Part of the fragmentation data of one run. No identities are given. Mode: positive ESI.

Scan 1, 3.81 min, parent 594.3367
strong (>30%): 89.0583 102.0667 133.0840 155.0978 166.0917 177.1116 221.1337 343.1586
medium (5-30%): 80.0546 87.0432 188.0976 199.1230 208.1315 276.1547 283.1698 554.2450 572.3219 591.3149

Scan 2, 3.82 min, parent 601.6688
strong (>30%): 89.0581 133.0850 166.0909 177.1107 188.1023 221.1338 599.6584 600.0199 601.6606
medium (5-30%): 144.0728 155.1020 175.0923 190.1168 196.0850 254.1396 276.1541 594.0041 599.3283

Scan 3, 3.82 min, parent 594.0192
strong (>30%): 89.0591 133.0838 155.0959 177.1118 221.1367
medium (5-30%): 87.0416 102.0661 124.0779 146.0943 166.0880 168.1060 188.0973 199.1207 243.1485 285.8452 309.1882 343.1604 591.3145

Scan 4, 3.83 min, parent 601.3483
strong (>30%): 89.0567 133.0834 177.1101 210.1138 221.1352
medium (5-30%): 87.0421 102.0662 124.0788 134.0859 166.0875 188.1028 193.1086 239.1496 254.1430 276.1570 559.8815 598.2739 599.6639

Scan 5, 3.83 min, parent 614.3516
strong (>30%): 87.0443 89.0586 133.0831 144.0773 166.0880 177.1066 221.7887 244.1547 256.9864 298.6733 303.1163 375.1806 554.2401 556.2829 560.2428 608.6909 609.0223 609.6756

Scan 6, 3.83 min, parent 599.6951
strong (>30%): 89.0569 124.0790 133.0843 144.0784 166.0849 177.1121 221.1328
medium (5-30%): 87.0427 118.0935 146.0924 155.0962 158.0262 188.1005 239.1344 254.1417 276.1591 473.6579 583.2041

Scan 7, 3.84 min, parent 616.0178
strong (>30%): 89.0577 133.0843 166.0841 177.1077 614.3433
medium (5-30%): 80.0539 124.0776 144.0753 188.1124 204.9703 221.1131 221.1378 243.1446 248.9178 265.1606 452.4703 488.1402 609.0211

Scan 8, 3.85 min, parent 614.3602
strong (>30%): 89.0583 133.0845 166.0858 177.1098 221.1348 243.1497
medium (5-30%): 80.0533 90.0614 131.0680 144.0683 178.1145 192.0883 232.1260 254.1410 265.1576 276.1471 375.1953 614.3555

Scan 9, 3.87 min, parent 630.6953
strong (>30%): 89.0584 133.0842 177.1098 188.1002
medium (5-30%): 80.0541 131.0645 155.0965 210.1102 221.1340 232.1269 254.1404 265.1602 412.2749 430.2891 448.2914 466.2963 623.3525 628.6778

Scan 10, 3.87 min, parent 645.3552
strong (>30%): 133.0828 643.6978 645.3542
medium (5-30%): 75.0406 87.0426 89.0574 124.0843 166.0874 177.1070 188.1004 221.1361 232.1266 298.1683 367.8787 375.2256 601.6486 636.6910 643.0587

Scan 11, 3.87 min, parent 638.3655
strong (>30%): 89.0578 102.0671 124.0802 133.0820 177.1093
medium (5-30%): 90.0623 107.0646 155.0889 166.0863 178.1119 188.0943 199.0892 199.1244 210.1123 219.1073 243.1496 254.1372 265.1587

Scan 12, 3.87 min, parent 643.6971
strong (>30%): 89.0571 133.0827 177.1103 221.1335
medium (5-30%): 124.0779 144.0737 146.0927 168.1050 188.1127 208.1438 243.1490 251.0716 265.1642 287.1744 301.8405 633.5566 638.3574 639.0272

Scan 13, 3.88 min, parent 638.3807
strong (>30%): 89.0582 133.0836 177.1084
medium (5-30%): 80.0520 87.0428 102.0661 117.0859 124.0807 146.0896 155.0947 166.0896 168.1022 188.0976 199.1206 221.1341 243.1492 265.1609 279.8282

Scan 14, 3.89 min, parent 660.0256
strong (>30%): 133.0846 658.3533 660.0248
medium (5-30%): 89.0550 144.0716 166.0867 177.1102 188.0991 221.1324 232.1286 243.1221 265.1649 276.1484 287.1599 551.6105 559.6458 653.0229 658.0117

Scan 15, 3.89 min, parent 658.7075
strong (>30%): 89.0571 133.0848 166.0857 177.1121
medium (5-30%): 144.0741 175.0930 188.0983 201.1166 264.1354 279.8173 353.1868 407.0651 432.2689 470.9340 526.3058 651.0385 656.3878 656.7241

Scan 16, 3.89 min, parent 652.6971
strong (>30%): 89.0580 124.0773 133.0848 177.1094 210.1153 221.1327
medium (5-30%): 87.0414 102.0660 146.0920 155.0968 199.1236 232.1291 243.1471 254.1332 265.1582 337.0932 337.2024 651.0447

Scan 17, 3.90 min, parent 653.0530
strong (>30%): 89.0574 133.0837 177.1078 221.1350
medium (5-30%): 80.0537 87.0429 124.0802 134.0892 146.0892 155.0996 166.0806 190.1139 199.1195 219.1151 232.1256 243.1444 265.1577 337.0986

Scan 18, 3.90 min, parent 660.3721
strong (>30%): 87.0408 89.0595 133.0816 134.0870 144.0707 166.0835 178.1106 188.1015 210.1086 221.1324 254.1379 276.1504 658.3602 660.3633
medium (5-30%): 155.0937 177.1062 196.0809 211.1203

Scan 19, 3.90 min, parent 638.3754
strong (>30%): 89.0566 133.0834 177.1082 199.1223 243.1533
medium (5-30%): 102.0649 124.0818 221.1307 226.8597 265.1588 300.1665 337.2478 351.0746 372.0887 386.7262 423.1774 487.4522 605.9527

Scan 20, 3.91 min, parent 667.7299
strong (>30%): 89.0575 133.0835 177.1086
medium (5-30%): 80.0540 87.0404 102.0681 107.0675 117.0921 124.0761 155.0966 190.1165 199.1229 210.1111 212.1275 221.1337 265.1371 311.1982 441.2620

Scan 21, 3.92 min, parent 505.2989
strong (>30%): 89.0571 102.0675 133.0826 144.0773 166.0896 177.1094 210.1128 221.1360
medium (5-30%): 124.0776 131.0674 146.0895 155.0965 161.0524 188.1037 209.0950 219.1110 232.1281 391.6899

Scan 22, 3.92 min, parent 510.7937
strong (>30%): 89.0574 102.0668 124.0800 133.0848 144.0738 146.0924 177.1097
medium (5-30%): 117.0882 155.0965 166.0859 168.1030 188.1018 196.0811 210.1079 221.1163 249.1091 265.1630 415.2552

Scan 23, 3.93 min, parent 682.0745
strong (>30%): 89.0575 124.0807 133.0828 177.1085 199.1238 221.1358 243.1507
medium (5-30%): 80.0538 102.0637 134.0840 146.0939 155.0970 164.1013 175.0920 188.1013 254.1413 265.1609 287.1448

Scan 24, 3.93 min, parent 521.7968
strong (>30%): 80.0518 89.0589 102.0641 124.0792 133.0841 144.0744 166.0840 177.1092
medium (5-30%): 146.0912 175.0872 196.0825 199.1257 210.1124 221.1376 232.1289 254.1444 309.1630 481.2583

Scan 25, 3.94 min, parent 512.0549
strong (>30%): 80.0532 89.0581 102.0646 124.0790 133.0838 177.1091
medium (5-30%): 87.0407 144.0757 146.0910 155.0995 175.0963 178.1088 188.1034 190.1202 221.1366 283.1707 327.1959 510.2676

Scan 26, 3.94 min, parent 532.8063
strong (>30%): 89.0583 133.0842 155.0949 166.0870 177.1098 188.1035 221.1328
medium (5-30%): 124.0770 134.0883 144.0710 186.1164 210.1167 232.1286 276.1526 279.8235 283.1676 298.1676 437.2348

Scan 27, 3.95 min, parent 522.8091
strong (>30%): 89.0583 133.0851 177.1110
medium (5-30%): 80.0529 87.0444 102.0661 117.0895 124.0788 137.0625 146.0911 155.0990 166.0894 168.1008 188.1006 199.1210 221.1321 239.1479 283.1792

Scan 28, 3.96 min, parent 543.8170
strong (>30%): 89.0579 133.0853 166.0893 177.1102 188.1046 232.1297
medium (5-30%): 80.0544 146.0909 155.0976 168.1098 175.0857 199.1157 207.0528 207.7868 210.1210 221.1373 254.1350 323.8452

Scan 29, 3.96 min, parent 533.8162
strong (>30%): 89.0587 102.0659 133.0853 177.1110 221.1341
medium (5-30%): 80.0543 90.0634 124.0799 134.0865 144.0770 146.0942 155.0985 164.1034 166.0866 175.0944 188.1032 199.1267 243.1525

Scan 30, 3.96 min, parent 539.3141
strong (>30%): 89.0585 124.0809 133.0856 146.0924 177.1093
medium (5-30%): 87.0415 102.0623 117.0931 155.0979 166.0879 168.1070 175.0938 188.1001 210.1157 237.1311 254.1396 265.1454 393.2102

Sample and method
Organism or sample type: Homo sapiens
Acquired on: impact
Sample: method: C18 reverse phase, ESI positive, Maxis Impact HD; extract: ethanol-water (9:1); time: day 0; clinical group: healthy; material: feces
Title: Malawi Legume Study
